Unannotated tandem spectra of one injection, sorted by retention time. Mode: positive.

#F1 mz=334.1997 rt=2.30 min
130.091, 100; 86.102, 59; 175.111, 35; 102.061, 34; 173.096, 33; 132.107, 32; 155.086, 24; 233.153, 22; 74.066, 19; 84.050, 19

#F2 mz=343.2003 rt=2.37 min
136.080, 100; 239.142, 52; 110.076, 45; 116.076, 31; 86.101, 30; 129.107, 29; 229.158, 29; 309.149, 29; 70.071, 26; 147.118, 26

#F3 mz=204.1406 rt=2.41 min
120.085, 100; 103.059, 55; 84.086, 33; 118.070, 29; 146.064, 19; 86.102, 16; 130.091, 14; 142.070, 12; 91.060, 11; 121.088, 9

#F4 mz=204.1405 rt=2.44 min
120.086, 100; 103.059, 46; 84.087, 27; 118.070, 19; 130.092, 19; 146.066, 16; 86.102, 11; 144.085, 9; 121.090, 8; 132.086, 8

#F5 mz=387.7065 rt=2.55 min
244.169, 100; 86.102, 49; 147.118, 47; 110.076, 33; 173.096, 30; 331.202, 26; 129.107, 26; 102.061, 26; 70.071, 22; 130.091, 21

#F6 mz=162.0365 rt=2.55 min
116.054, 100; 144.049, 75; 134.065, 40; 89.044, 31; 145.056, 13; 107.054, 11; 117.060, 8; 133.058, 8; 117.038, 5; 106.070, 5

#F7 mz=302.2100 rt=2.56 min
86.102, 100; 70.072, 35; 229.159, 31; 129.107, 20; 110.076, 18; 84.088, 18; 189.127, 17; 162.059, 16; 130.090, 14; 141.106, 10

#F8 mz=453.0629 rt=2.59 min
282.032, 100; 209.144, 50; 264.021, 45; 162.059, 28; 246.011, 22; 110.076, 19; 237.138, 19; 164.123, 17; 256.052, 17; 120.086, 16

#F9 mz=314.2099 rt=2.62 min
215.142, 100; 70.072, 31; 169.138, 21; 110.076, 17; 86.102, 14; 156.081, 13; 72.087, 13; 173.133, 10; 162.059, 10; 130.090, 8

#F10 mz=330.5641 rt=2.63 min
162.060, 100; 282.033, 34; 264.021, 16; 238.043, 13; 256.053, 12; 163.063, 10; 220.032, 10; 210.048, 8; 202.022, 8; 246.012, 7

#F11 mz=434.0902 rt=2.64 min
230.046, 100; 162.060, 65; 282.032, 36; 208.064, 16; 264.021, 16; 190.054, 10; 163.063, 7; 300.042, 6; 246.011, 5; 231.049, 5

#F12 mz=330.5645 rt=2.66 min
162.060, 100; 282.032, 38; 264.022, 19; 238.043, 14; 256.053, 14; 163.063, 10; 220.033, 9; 202.022, 8; 210.048, 8; 254.038, 7

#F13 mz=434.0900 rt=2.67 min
230.047, 100; 162.060, 73; 282.032, 39; 264.022, 18; 208.065, 16; 190.055, 12; 163.063, 8; 246.011, 7; 231.050, 6; 300.043, 6

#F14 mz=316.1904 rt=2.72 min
86.102, 100; 173.133, 67; 116.076, 54; 110.077, 24; 70.071, 21; 129.106, 19; 130.091, 16; 199.184, 15; 84.087, 15; 157.102, 13

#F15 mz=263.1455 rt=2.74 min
120.085, 100; 104.058, 26; 91.060, 20; 86.102, 19; 110.076, 19; 175.090, 14; 103.059, 14; 84.087, 11; 141.106, 11; 130.070, 10

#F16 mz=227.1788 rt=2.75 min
162.060, 100; 144.048, 24; 210.048, 24; 174.990, 19; 116.075, 17; 184.971, 15; 86.102, 14; 110.077, 14; 84.087, 13; 116.054, 13

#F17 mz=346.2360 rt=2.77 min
86.102, 100; 171.154, 32; 155.122, 30; 72.087, 27; 200.143, 26; 199.185, 22; 141.107, 22; 129.108, 17; 183.117, 15; 84.087, 13

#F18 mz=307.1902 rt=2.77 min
272.175, 100; 175.123, 87; 86.102, 76; 188.074, 47; 110.076, 44; 129.108, 38; 84.087, 37; 130.092, 26; 158.097, 26; 255.149, 24

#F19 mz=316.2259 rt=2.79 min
173.133, 100; 86.102, 75; 171.154, 59; 72.087, 57; 277.133, 43; 159.118, 32; 128.112, 21; 110.076, 19; 217.158, 16; 231.080, 15

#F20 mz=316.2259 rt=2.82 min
159.118, 100; 86.102, 60; 277.133, 54; 173.133, 52; 72.087, 46; 171.153, 27; 302.127, 18; 110.076, 18; 259.123, 17; 231.080, 17

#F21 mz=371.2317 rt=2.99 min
116.076, 100; 157.101, 69; 129.107, 66; 72.087, 49; 86.102, 37; 110.077, 25; 215.143, 21; 120.086, 20; 136.080, 17; 146.065, 16

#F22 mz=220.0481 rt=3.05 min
146.065, 100; 128.054, 49; 202.022, 43; 147.069, 17; 107.054, 17; 184.009, 16; 132.052, 12; 186.025, 10; 120.085, 9; 204.036, 8

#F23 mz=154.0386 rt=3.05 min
129.061, 100; 128.053, 61; 146.064, 43; 132.049, 34; 130.070, 21; 102.052, 11; 104.055, 9; 147.068, 8; 133.058, 8; 118.070, 5

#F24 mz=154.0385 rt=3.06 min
129.061, 100; 128.054, 64; 146.065, 47; 132.049, 33; 130.070, 26; 133.054, 8; 104.056, 8; 144.050, 7; 103.047, 6; 102.052, 5

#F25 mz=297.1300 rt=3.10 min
120.086, 100; 110.076, 50; 86.103, 30; 136.081, 25; 104.058, 25; 84.087, 24; 129.108, 19; 147.117, 17; 130.092, 15; 70.071, 15

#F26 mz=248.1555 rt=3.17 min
225.095, 100; 155.122, 61; 112.117, 21; 84.087, 17; 131.054, 14; 210.071, 14; 107.053, 14; 113.076, 13; 120.062, 12; 226.097, 12

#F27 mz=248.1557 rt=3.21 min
225.095, 100; 155.123, 61; 112.118, 22; 210.072, 17; 223.031, 17; 84.086, 16; 107.054, 13; 131.054, 13; 226.098, 12; 113.076, 11

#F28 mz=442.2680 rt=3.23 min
200.143, 100; 228.138, 29; 215.143, 20; 86.102, 19; 155.122, 17; 229.157, 16; 183.118, 14; 116.075, 13; 201.146, 11; 141.107, 10

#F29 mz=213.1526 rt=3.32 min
135.121, 100; 93.075, 28; 79.060, 17; 107.090, 14; 133.106, 11; 149.137, 6; 136.126, 6; 91.060, 5; 97.071, 5; 105.074, 5

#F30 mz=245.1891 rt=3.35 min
119.090, 100; 137.101, 66; 86.102, 48; 133.105, 32; 91.060, 29; 72.086, 27; 146.122, 24; 161.100, 18; 165.097, 17; 105.075, 15

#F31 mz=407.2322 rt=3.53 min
120.085, 100; 86.102, 67; 215.144, 44; 166.090, 38; 197.133, 27; 188.075, 23; 231.115, 23; 102.060, 18; 173.132, 17; 110.076, 17

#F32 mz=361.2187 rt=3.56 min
110.076, 100; 86.102, 50; 120.086, 48; 229.159, 27; 251.154, 25; 166.064, 22; 289.164, 19; 223.161, 19; 234.127, 19; 84.049, 18

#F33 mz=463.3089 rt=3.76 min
120.086, 100; 86.102, 98; 173.133, 59; 203.127, 59; 129.107, 56; 201.128, 49; 158.103, 37; 377.142, 34; 147.118, 33; 104.059, 32

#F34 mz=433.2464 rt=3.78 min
120.086, 100; 229.159, 58; 86.102, 49; 143.124, 47; 116.075, 28; 177.106, 24; 263.142, 20; 171.117, 19; 129.106, 17; 70.072, 16

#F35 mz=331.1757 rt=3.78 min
331.176, 100; 259.154, 68; 86.102, 28; 157.138, 22; 120.085, 21; 269.194, 11; 110.076, 10; 105.076, 8; 130.071, 7; 137.100, 6

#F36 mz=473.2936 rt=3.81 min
187.148, 100; 86.102, 100; 120.086, 65; 200.144, 59; 201.128, 45; 116.075, 40; 263.142, 39; 215.144, 38; 229.157, 32; 228.138, 27

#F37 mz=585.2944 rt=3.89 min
166.055, 100; 585.296, 44; 295.169, 26; 138.060, 13; 167.057, 11; 120.086, 10; 541.268, 9; 122.065, 7; 86.102, 6; 181.102, 6

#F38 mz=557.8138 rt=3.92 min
136.044, 100; 120.086, 70; 86.102, 42; 385.138, 40; 484.280, 32; 147.118, 28; 555.281, 26; 201.128, 26; 183.153, 25; 470.336, 25

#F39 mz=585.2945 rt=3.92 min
166.055, 100; 585.293, 41; 295.169, 21; 120.086, 16; 86.102, 11; 167.058, 10; 138.060, 9; 541.267, 8; 201.128, 8; 122.066, 8

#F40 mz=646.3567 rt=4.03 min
359.200, 100; 341.189, 67; 387.195, 62; 264.127, 57; 282.139, 48; 369.184, 42; 311.178, 40; 482.269, 34; 339.174, 33; 229.158, 33

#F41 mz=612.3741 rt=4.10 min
157.138, 100; 229.159, 82; 536.267, 73; 86.103, 55; 242.154, 53; 185.132, 50; 272.165, 48; 270.185, 42; 393.244, 36; 518.254, 34

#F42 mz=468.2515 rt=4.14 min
156.081, 100; 344.176, 45; 345.183, 44; 110.076, 44; 465.202, 24; 120.086, 11; 466.293, 11; 466.206, 10; 343.167, 9; 285.163, 9

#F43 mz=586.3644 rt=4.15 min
247.115, 100; 227.179, 44; 199.184, 34; 86.102, 33; 248.118, 18; 584.241, 16; 70.071, 10; 229.157, 9; 120.086, 7; 228.181, 7

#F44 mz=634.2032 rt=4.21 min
536.237, 100; 537.240, 34; 534.221, 21; 554.246, 9; 538.238, 8; 535.225, 5; 522.246, 4; 552.234, 4; 555.253, 3; 518.229, 3

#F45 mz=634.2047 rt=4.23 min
536.237, 100; 537.239, 29; 534.221, 18; 554.244, 8; 538.237, 8; 535.221, 5; 522.245, 4; 555.251, 4; 552.231, 3; 86.103, 3

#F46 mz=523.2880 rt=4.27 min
120.086, 100; 263.144, 44; 159.095, 33; 233.168, 33; 175.092, 32; 229.157, 30; 86.102, 23; 116.077, 22; 234.169, 21; 306.163, 20

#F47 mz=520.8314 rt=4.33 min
120.086, 100; 244.169, 68; 263.140, 29; 116.076, 28; 229.159, 26; 86.102, 25; 169.139, 18; 233.167, 16; 440.289, 16; 343.170, 16

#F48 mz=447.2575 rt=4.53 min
447.260, 100; 375.238, 92; 376.242, 19; 140.110, 14; 351.189, 9; 253.197, 9; 369.195, 8; 110.076, 7; 124.082, 7; 120.085, 6

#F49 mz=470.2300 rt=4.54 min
345.148, 100; 468.309, 32; 303.053, 25; 346.150, 24; 156.083, 20; 351.189, 17; 110.075, 15; 422.301, 10; 349.174, 8; 347.159, 8

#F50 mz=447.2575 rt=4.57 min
447.260, 100; 375.239, 66; 351.186, 15; 136.066, 14; 376.239, 13; 110.077, 12; 445.255, 9; 271.210, 8; 124.080, 8; 369.196, 7

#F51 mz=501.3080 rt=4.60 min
245.168, 100; 498.318, 48; 217.173, 48; 273.166, 41; 116.076, 31; 156.081, 27; 126.028, 26; 499.318, 24; 246.172, 24; 98.102, 23

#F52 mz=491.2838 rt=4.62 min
491.284, 100; 419.264, 74; 233.169, 21; 367.131, 20; 420.267, 20; 351.187, 18; 369.197, 18; 120.085, 16; 368.139, 11; 86.102, 9

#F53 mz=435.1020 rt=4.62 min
229.058, 100; 228.051, 90; 230.063, 22; 435.098, 13; 86.102, 9; 146.031, 9; 124.045, 8; 120.084, 8; 351.187, 7; 216.107, 7

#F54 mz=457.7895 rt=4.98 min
389.254, 100; 355.267, 27; 447.243, 19; 351.189, 17; 159.121, 16; 431.266, 15; 333.178, 14; 429.231, 12; 455.265, 9; 147.123, 8

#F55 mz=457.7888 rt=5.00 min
389.252, 100; 351.187, 41; 447.245, 28; 355.264, 26; 333.174, 25; 369.199, 24; 431.267, 21; 135.121, 16; 353.200, 15; 429.234, 15

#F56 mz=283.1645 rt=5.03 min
224.129, 100; 215.123, 70; 206.118, 68; 200.117, 29; 233.133, 27; 159.121, 19; 133.105, 17; 105.075, 17; 187.112, 16; 145.106, 16

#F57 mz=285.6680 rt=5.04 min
224.129, 100; 215.123, 71; 206.118, 49; 233.134, 32; 200.118, 24; 187.111, 21; 159.121, 20; 161.136, 14; 95.091, 14; 105.075, 14

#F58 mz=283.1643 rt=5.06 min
224.128, 100; 215.123, 73; 206.119, 63; 233.133, 25; 159.120, 20; 105.074, 19; 145.106, 18; 187.112, 17; 196.113, 17; 95.091, 15

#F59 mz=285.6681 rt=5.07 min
224.129, 100; 215.123, 75; 206.119, 55; 233.132, 40; 159.121, 26; 197.112, 22; 105.076, 20; 200.117, 17; 145.106, 16; 271.128, 15

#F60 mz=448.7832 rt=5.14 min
447.245, 100; 429.234, 32; 355.264, 23; 124.082, 18; 445.226, 18; 159.121, 16; 446.271, 14; 253.195, 12; 140.112, 11; 135.122, 11

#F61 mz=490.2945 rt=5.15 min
234.152, 100; 465.254, 82; 447.243, 53; 86.103, 30; 116.075, 28; 429.229, 21; 473.302, 21; 262.147, 19; 447.177, 17; 235.155, 17

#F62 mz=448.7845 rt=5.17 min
447.243, 100; 124.081, 81; 140.111, 73; 429.236, 45; 355.266, 38; 446.270, 37; 253.196, 31; 216.109, 17; 133.107, 14; 159.123, 13

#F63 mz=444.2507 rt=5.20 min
138.096, 100; 251.180, 51; 444.253, 27; 207.153, 22; 124.081, 22; 122.065, 16; 235.148, 12; 336.197, 12; 145.105, 11; 253.198, 10

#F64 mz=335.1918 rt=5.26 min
335.193, 100; 317.182, 25; 333.207, 6; 333.171, 5; 81.076, 5; 147.001, 5; 110.979, 4; 123.049, 4; 151.041, 4; 185.063, 4

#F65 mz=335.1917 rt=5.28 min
335.192, 100; 317.182, 26; 95.091, 10; 128.993, 7; 145.103, 5; 105.050, 5; 177.060, 5; 291.133, 5; 105.072, 5; 208.065, 5

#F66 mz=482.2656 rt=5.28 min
335.192, 100; 353.202, 64; 176.111, 26; 317.183, 24; 289.193, 21; 336.196, 16; 354.207, 12; 188.147, 9; 158.101, 9; 245.167, 7

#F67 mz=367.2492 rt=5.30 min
367.249, 100; 332.299, 11; 365.230, 8; 349.321, 5; 350.310, 3; 159.121, 3; 247.104, 3

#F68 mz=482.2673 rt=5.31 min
335.193, 100; 353.202, 73; 317.182, 26; 336.196, 16; 176.111, 15; 354.206, 11; 289.194, 11; 158.101, 6; 188.147, 6; 318.186, 4

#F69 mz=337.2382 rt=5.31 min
335.193, 100; 317.183, 19; 128.990, 7; 337.234, 7; 149.061, 6; 163.081, 6; 110.978, 5; 147.002, 5; 296.130, 5; 110.075, 4

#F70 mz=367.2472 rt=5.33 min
367.248, 100; 365.229, 28; 350.307, 27; 332.295, 11; 123.086, 10; 72.089, 9; 107.091, 8; 349.325, 8; 105.074, 6; 159.126, 6

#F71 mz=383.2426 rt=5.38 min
383.242, 100; 350.307, 24; 346.275, 12; 367.333, 11; 151.080, 10; 363.302, 10; 163.079, 8; 275.204, 6; 292.230, 5; 72.087, 4

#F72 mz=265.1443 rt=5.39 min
224.130, 100; 233.133, 38; 215.123, 37; 206.119, 37; 265.146, 24; 107.091, 24; 170.083, 20; 169.075, 18; 149.099, 17; 196.097, 17

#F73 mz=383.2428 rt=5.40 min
383.243, 100; 350.309, 29; 346.277, 23; 363.301, 18; 367.335, 13; 163.079, 11; 151.079, 10; 275.204, 10; 292.229, 8; 348.291, 5

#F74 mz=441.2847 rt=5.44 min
335.192, 100; 353.203, 73; 441.284, 53; 317.180, 23; 336.197, 18; 354.207, 14; 439.271, 6; 399.208, 5; 318.184, 4; 351.186, 4

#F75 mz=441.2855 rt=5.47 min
335.192, 100; 353.204, 63; 441.283, 28; 317.180, 23; 336.195, 22; 354.207, 14; 337.199, 5; 318.189, 4; 439.270, 4; 133.106, 4

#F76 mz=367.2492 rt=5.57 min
367.249, 100; 365.267, 18; 365.238, 13; 147.122, 9; 351.337, 7; 334.309, 5; 365.324, 4

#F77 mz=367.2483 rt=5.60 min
367.251, 100; 365.267, 29; 348.295, 16; 365.320, 14; 147.122, 11; 109.108, 9; 161.138, 8; 159.119, 7; 93.076, 7

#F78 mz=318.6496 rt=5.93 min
282.031, 100; 264.022, 36; 220.030, 22; 202.023, 21; 256.052, 19; 210.047, 18; 246.011, 15; 238.040, 15; 159.123, 14; 222.013, 12

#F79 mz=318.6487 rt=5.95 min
282.031, 100; 264.021, 50; 238.043, 28; 256.053, 24; 246.010, 22; 220.032, 19; 202.020, 15; 300.042, 15; 210.048, 14; 107.091, 14

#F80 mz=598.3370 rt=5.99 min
162.059, 100; 208.064, 90; 190.054, 63; 355.266, 54; 356.269, 18; 209.069, 12; 163.063, 12; 146.063, 7; 337.252, 6; 191.056, 6

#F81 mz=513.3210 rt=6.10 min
513.321, 100; 511.305, 18; 449.261, 11; 467.272, 6; 431.249, 5; 124.043, 3; 357.283, 3; 415.286, 2; 184.079, 2; 413.237, 2

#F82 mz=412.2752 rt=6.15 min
357.283, 100; 358.285, 27; 161.136, 26; 107.090, 23; 147.120, 22; 135.121, 21; 247.175, 20; 119.091, 19; 149.136, 18; 238.258, 17

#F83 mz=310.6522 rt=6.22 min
266.037, 100; 248.027, 71; 220.033, 41; 238.043, 41; 240.058, 29; 222.047, 27; 230.016, 27; 202.020, 19; 204.038, 16; 186.029, 16

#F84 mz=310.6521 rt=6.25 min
266.037, 100; 248.027, 55; 238.043, 40; 240.058, 31; 220.032, 30; 230.016, 25; 202.021, 21; 222.048, 21; 284.048, 15; 145.107, 12

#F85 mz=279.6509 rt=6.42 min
184.077, 100; 104.112, 43; 112.995, 25; 125.005, 25; 180.962, 22; 198.972, 21; 154.947, 20; 136.935, 19; 216.982, 18; 86.102, 17

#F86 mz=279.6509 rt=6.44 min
184.077, 100; 104.112, 46; 125.005, 30; 131.007, 28; 216.983, 25; 136.935, 24; 180.962, 23; 154.946, 23; 198.971, 21; 112.996, 21

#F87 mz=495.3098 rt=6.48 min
495.310, 100; 222.131, 40; 335.205, 15; 184.076, 14; 188.147, 13; 367.216, 12; 411.251, 9; 223.136, 9; 165.095, 9; 130.070, 8

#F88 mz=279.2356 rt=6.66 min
95.091, 100; 81.076, 73; 67.061, 36; 79.060, 31; 93.076, 30; 131.090, 25; 109.107, 21; 107.091, 19; 149.135, 16; 121.107, 15

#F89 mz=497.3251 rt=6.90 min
497.326, 100; 184.077, 19; 495.309, 10; 104.113, 5; 125.005, 1; 86.102, 1; 131.077, 1; 313.272, 1; 185.081, 1; 258.114, 1

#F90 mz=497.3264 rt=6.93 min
497.326, 100; 184.077, 10; 495.309, 8; 104.112, 3; 479.318, 1; 131.073, 1; 125.005, 1; 145.090, 1; 155.016, 1; 109.106, 1

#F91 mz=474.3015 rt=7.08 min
474.300, 100; 438.292, 20; 438.793, 16; 165.097, 16; 201.102, 4; 149.137, 4; 166.098, 4; 191.153, 3

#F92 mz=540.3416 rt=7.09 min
540.341, 100; 504.325, 6; 504.833, 4; 131.073, 3; 505.339, 3; 538.316, 2

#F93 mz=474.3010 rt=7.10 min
474.301, 100; 438.291, 35; 438.795, 29; 165.094, 12; 439.293, 6; 205.127, 5; 194.108, 5; 121.106, 4

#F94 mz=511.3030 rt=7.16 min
145.090, 100; 155.014, 21; 339.292, 14; 281.081, 9; 146.094, 7; 98.990, 7; 340.297, 6; 509.308, 6; 511.302, 5; 211.043, 5

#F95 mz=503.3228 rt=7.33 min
503.322, 100; 467.810, 45; 467.309, 43; 501.363, 8; 131.074, 7; 390.863, 4; 468.318, 3; 487.302, 3

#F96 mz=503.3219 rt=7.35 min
503.322, 100; 467.312, 41; 467.816, 19; 501.355, 9; 131.073, 5; 468.312, 4; 501.305, 4; 201.099, 4; 443.356, 3

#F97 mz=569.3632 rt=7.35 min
569.361, 100; 165.095, 17; 533.857, 4; 151.118, 3; 540.361, 3

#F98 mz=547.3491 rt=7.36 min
547.350, 100; 523.335, 9; 184.078, 6; 505.321, 5; 487.277, 4; 524.334, 4; 104.112, 4; 545.349, 3; 518.333, 3; 375.207, 3

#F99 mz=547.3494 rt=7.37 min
547.347, 100; 184.078, 12; 523.340, 10; 104.111, 5; 175.134, 4; 103.043, 3; 545.348, 3; 505.326, 3; 511.350, 3; 131.073, 3

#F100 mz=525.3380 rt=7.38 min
525.335, 100; 184.079, 44; 341.309, 8; 125.005, 5; 86.102, 5; 104.111, 5; 455.343, 4; 523.336, 4; 496.843, 4

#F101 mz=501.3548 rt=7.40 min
501.357, 100; 467.314, 12; 467.807, 11; 499.377, 7; 499.334, 6; 498.377, 3; 147.121, 3

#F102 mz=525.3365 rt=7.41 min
525.337, 100; 184.077, 31; 104.112, 14; 159.107, 11; 341.310, 8; 447.255, 5; 496.339, 4; 145.090, 3

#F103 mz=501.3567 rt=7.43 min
501.355, 100; 499.334, 18; 467.316, 11; 165.093, 7; 468.326, 6; 467.819, 5

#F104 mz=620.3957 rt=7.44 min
620.396, 100; 584.384, 21; 131.074, 14; 584.891, 13; 371.208, 9; 103.079, 6; 540.013, 5; 585.383, 4; 201.100, 4; 617.390, 3

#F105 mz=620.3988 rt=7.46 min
620.397, 100; 584.386, 23; 584.884, 18; 585.386, 11; 353.203, 10; 131.072, 8; 103.079, 6; 371.210, 6; 540.012, 5; 617.377, 5

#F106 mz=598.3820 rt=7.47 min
598.384, 100; 562.371, 17; 562.875, 8; 131.075, 7; 279.238, 6; 563.379, 4; 103.081, 3; 223.132, 3; 81.038, 3

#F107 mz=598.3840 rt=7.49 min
598.381, 100; 131.075, 8; 562.376, 7; 117.098, 6; 562.869, 5; 279.234, 3; 563.376, 3; 189.117, 3; 175.139, 2; 457.331, 2

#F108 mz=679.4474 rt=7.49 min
679.445, 100; 677.424, 9; 677.464, 7; 175.139, 7; 117.097, 5; 676.424, 5; 523.316, 4; 157.108, 3

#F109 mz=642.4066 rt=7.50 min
642.410, 100; 117.096, 7; 606.408, 5; 613.403, 5; 131.073, 4; 469.367, 3

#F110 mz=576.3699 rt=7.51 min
576.370, 100; 540.357, 15; 117.095, 8; 540.865, 5; 433.238, 4; 573.356, 4; 145.087, 4; 572.827, 4; 555.319, 3; 265.049, 3

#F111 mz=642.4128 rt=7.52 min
642.410, 100; 333.241, 6; 117.096, 6; 175.139, 5; 233.178, 4; 469.371, 3

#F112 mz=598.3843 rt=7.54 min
598.380, 100; 81.037, 3; 562.383, 2; 313.201, 2; 361.190, 2; 117.096, 2; 535.310, 2; 389.258, 2; 233.176, 2; 131.075, 2

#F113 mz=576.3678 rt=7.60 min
576.369, 100; 313.277, 12; 265.048, 12; 433.239, 9; 540.350, 4; 117.095, 3

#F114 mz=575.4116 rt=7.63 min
575.414, 100; 433.234, 6; 265.045, 5; 313.273, 4; 145.088, 3; 547.364, 3; 195.006, 3; 573.354, 3; 573.388, 2; 549.334, 2

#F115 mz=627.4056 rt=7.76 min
627.403, 100; 117.095, 5; 593.347, 4; 361.186, 4; 103.043, 3; 175.139, 3; 598.398, 3; 419.223, 2; 147.068, 2; 477.266, 2

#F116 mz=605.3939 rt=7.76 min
605.390, 100; 165.096, 16; 265.049, 6; 459.244, 4; 603.327, 4; 576.391, 4; 108.089, 3; 460.252, 3; 175.139, 3; 117.097, 3

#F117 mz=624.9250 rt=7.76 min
622.029, 100; 117.097, 21; 621.414, 15; 540.003, 13; 157.109, 12; 623.381, 11; 147.071, 10; 157.128, 9; 623.028, 9; 175.137, 8

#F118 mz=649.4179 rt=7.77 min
649.417, 100; 471.384, 10; 647.425, 6; 175.137, 5; 620.407, 5; 117.098, 4; 371.241, 3; 335.257, 3; 131.073, 3; 471.326, 3

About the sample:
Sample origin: Mus musculus
MS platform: impact
Latitude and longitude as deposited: 32.84 N, 117.26 W
Health: healthy
Treatment: uninfected control
Method: LC-MS C18 positive ESI, maXis Impact
Material: feces
Time: day 0 post-infection
Extract: 50% methanol
Infection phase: pre
MassIVE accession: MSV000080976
